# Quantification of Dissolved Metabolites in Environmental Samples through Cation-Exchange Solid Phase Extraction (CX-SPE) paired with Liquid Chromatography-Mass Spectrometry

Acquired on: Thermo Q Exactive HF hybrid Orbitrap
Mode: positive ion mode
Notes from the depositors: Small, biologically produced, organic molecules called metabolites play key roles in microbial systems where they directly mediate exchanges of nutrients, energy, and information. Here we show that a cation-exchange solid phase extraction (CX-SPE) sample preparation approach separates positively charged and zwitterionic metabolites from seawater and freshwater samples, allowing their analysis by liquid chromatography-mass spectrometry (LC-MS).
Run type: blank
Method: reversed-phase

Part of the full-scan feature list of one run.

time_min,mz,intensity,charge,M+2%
14.52,124.041,5.8e4,-,-
14.54,181.015,1.4e5,-,-
14.56,222.543,4.8e4,-,-
14.57,91.030,1.2e5,-,-
14.58,181.015,1.5e5,-,-
14.58,307.911,5.0e4,-,-
14.59,111.522,6.9e4,-,-
14.59,226.012,5.5e4,-,-
14.60,588.503,5.1e4,-,-
14.60,329.215,4.9e4,-,-
14.61,215.090,1.3e5,-,-
14.61,553.370,9.7e4,1,-
14.61,318.211,3.4e5,2,-
14.61,91.030,1.3e5,-,-
14.61,338.724,7.0e4,2,-
14.61,183.010,6.2e4,-,-
14.61,599.366,5.5e4,-,-
14.62,207.018,8.5e4,-,-
14.63,112.018,3.1e5,-,-
14.66,91.030,1.4e5,-,-
14.67,124.041,5.0e4,-,-
14.68,132.035,7.0e4,-,-
14.70,113.017,4.8e4,-,-
14.71,139.988,2.3e5,-,-
14.71,188.564,1.6e5,-,-
14.72,181.015,1.6e5,-,-
14.72,111.522,7.3e4,-,-
14.74,91.030,1.2e5,-,-
14.76,610.626,1.2e5,-,-
14.77,587.550,1.7e5,1,-
14.78,611.629,4.8e4,-,-
14.78,91.030,1.1e5,-,-
14.79,181.015,1.5e5,-,-
14.79,141.984,8.9e4,-,-
14.80,111.522,6.1e4,-,-
14.82,278.011,5.4e4,-,-
14.86,91.030,1.1e5,-,-
14.86,132.035,7.6e4,-,-
14.87,762.560,2.0e5,1,14
14.87,685.437,1.3e5,1,-
14.87,412.744,7.9e4,2,-
14.88,91.030,1.1e5,-,-
14.88,111.522,6.4e4,-,-
14.93,181.015,1.6e5,-,-
14.94,199.988,7.5e4,-,-
14.94,111.522,6.3e4,-,-
14.95,91.030,1.3e5,-,-
14.96,102.092,1.4e5,-,-
15.01,181.015,1.5e5,-,-
15.01,111.522,5.4e4,-,-
15.01,91.030,1.3e5,-,-
15.03,91.030,1.3e5,-,-
15.03,258.149,1.2e5,-,-
15.06,132.531,2.2e5,-,-
15.08,91.030,1.2e5,-,-
15.10,593.599,1.6e5,1,-
15.10,181.015,1.4e5,-,-
15.12,111.522,6.3e4,-,-
15.12,684.204,3.9e5,1,40
15.12,181.015,1.5e5,-,-
15.14,268.064,6.7e4,-,-
15.16,679.432,1.3e5,1,-
15.17,91.030,1.2e5,-,-
15.19,111.522,6.1e4,-,-
15.20,91.030,1.1e5,-,-
15.20,184.986,7.3e4,-,-
15.21,181.015,1.6e5,-,-
15.22,264.160,1.3e5,-,-
15.25,209.988,8.0e4,-,-
15.26,230.118,5.9e4,-,-
15.28,181.015,1.5e5,-,-
15.30,91.030,1.1e5,-,-
15.32,215.090,9.5e4,-,-
15.33,110.060,1.3e5,-,-
15.33,91.030,1.3e5,-,-
15.37,181.015,1.5e5,-,-
15.39,111.522,5.8e4,-,-
15.43,181.015,1.3e5,-,-
15.45,91.030,1.2e5,-,-
15.47,215.090,1.3e5,-,-
15.48,132.048,1.3e5,-,-
15.50,758.223,2.2e5,1,46
15.50,181.015,1.4e5,-,-
15.51,209.108,1.5e5,-,-
15.52,214.943,1.5e5,-,-
15.52,216.097,9.5e4,-,-
15.54,415.212,1.0e5,-,-
15.55,181.015,1.3e5,-,-
15.55,233.872,9.4e4,-,-
15.58,91.030,1.2e5,-,-
15.58,111.522,5.0e4,-,-
15.63,514.317,4.9e4,-,-
15.65,231.875,9.9e4,-,-
15.65,210.205,6.8e4,-,-
15.65,291.831,5.6e4,-,-
15.65,181.015,1.3e5,-,-
15.66,111.522,5.0e4,-,-
15.67,110.522,9.7e4,-,-
15.67,114.128,5.5e4,-,-
15.67,101.116,3.0e5,-,-
15.67,216.940,1.0e5,-,-
15.69,138.092,5.8e4,-,-
15.69,316.155,7.4e4,1,-
15.70,206.154,2.5e5,-,-
15.70,210.113,1.2e5,-,-
15.70,110.522,9.8e4,-,-
15.71,568.567,2.6e5,1,13
15.71,203.122,1.1e5,-,-
15.72,374.160,5.0e4,-,-
15.73,181.015,1.3e5,-,-
15.73,244.134,5.6e4,-,-
15.76,91.030,1.1e5,-,-
15.78,447.348,6.6e4,-,-
15.81,110.522,8.5e4,-,-
15.85,832.242,1.3e5,1,53
15.86,111.522,4.8e4,-,-
15.91,91.030,1.0e5,-,-
15.93,181.015,1.2e5,-,-
15.95,110.522,6.2e4,-,-
15.98,110.522,6.5e4,-,-
16.04,152.107,2.3e5,-,-
16.04,110.522,7.0e4,-,-
16.12,216.097,6.0e4,-,-
16.13,110.522,5.6e4,-,-
16.16,110.522,5.6e4,-,-
16.23,110.522,4.9e4,-,-
16.23,132.102,2.2e5,-,-
16.26,596.599,7.1e4,1,-
16.32,155.154,2.8e5,-,-
16.33,110.522,5.0e4,-,-
16.41,104.107,6.3e4,-,-
16.41,110.522,5.0e4,-,-
16.49,354.932,5.8e4,-,-
16.62,223.989,2.3e5,-,-
16.67,233.201,9.2e4,-,-
16.67,297.936,5.8e4,-,-
16.73,358.980,6.9e4,-,-
16.75,824.771,8.0e4,1,26
16.91,266.938,6.3e4,-,-
16.99,432.239,1.1e5,-,-
17.03,284.041,9.0e4,-,-
17.03,229.069,2.3e5,-,-
17.03,852.803,8.0e4,1,-
17.15,102.128,5.7e4,-,-
17.16,226.180,8.0e4,-,-
17.17,244.191,6.6e4,-,-
17.18,460.270,9.0e4,-,-
17.31,260.150,3.3e5,-,-
17.31,228.084,1.7e5,-,-
17.33,214.180,9.6e4,1,-
17.41,203.934,5.3e4,-,-
17.62,162.907,8.1e4,-,-
17.66,437.194,5.4e4,-,-
17.67,233.111,9.1e4,-,-
17.68,283.135,6.8e4,-,-
17.70,136.022,2.6e5,-,-
17.72,108.081,2.1e5,-,-
17.73,93.058,5.3e4,-,-
17.74,450.140,7.1e4,1,-
17.74,455.095,6.1e4,-,-
17.78,250.178,1.2e5,-,-
17.78,397.090,9.0e4,-,-
17.78,437.215,7.1e4,-,-
17.78,360.275,5.8e4,-,-
17.78,390.285,5.3e4,-,-
17.81,250.090,6.0e4,-,-
17.83,136.022,2.9e5,-,-
17.87,214.123,7.5e4,-,-
17.89,226.200,3.5e5,-,-
17.89,146.980,2.6e5,-,-
17.90,217.106,6.1e4,-,-
17.91,432.260,6.8e4,-,-
17.91,122.097,3.7e5,-,-
17.91,395.241,8.0e4,-,-
17.92,382.057,1.6e5,-,-
17.92,241.174,7.5e4,-,-
17.93,365.230,8.1e4,-,-
17.93,458.197,6.3e4,-,-
17.95,392.134,7.8e4,-,-
17.96,137.107,3.1e5,-,-
17.96,101.108,2.6e5,-,-
17.96,195.124,2.2e5,-,-
17.96,247.167,1.9e5,-,-
17.97,173.082,2.3e5,-,-
17.97,97.053,2.0e5,-,-
17.97,224.114,1.9e5,-,-
17.97,166.109,1.9e5,-,-
17.97,143.082,1.7e5,-,-
17.97,106.053,1.3e5,-,-
17.98,106.053,1.5e5,-,-
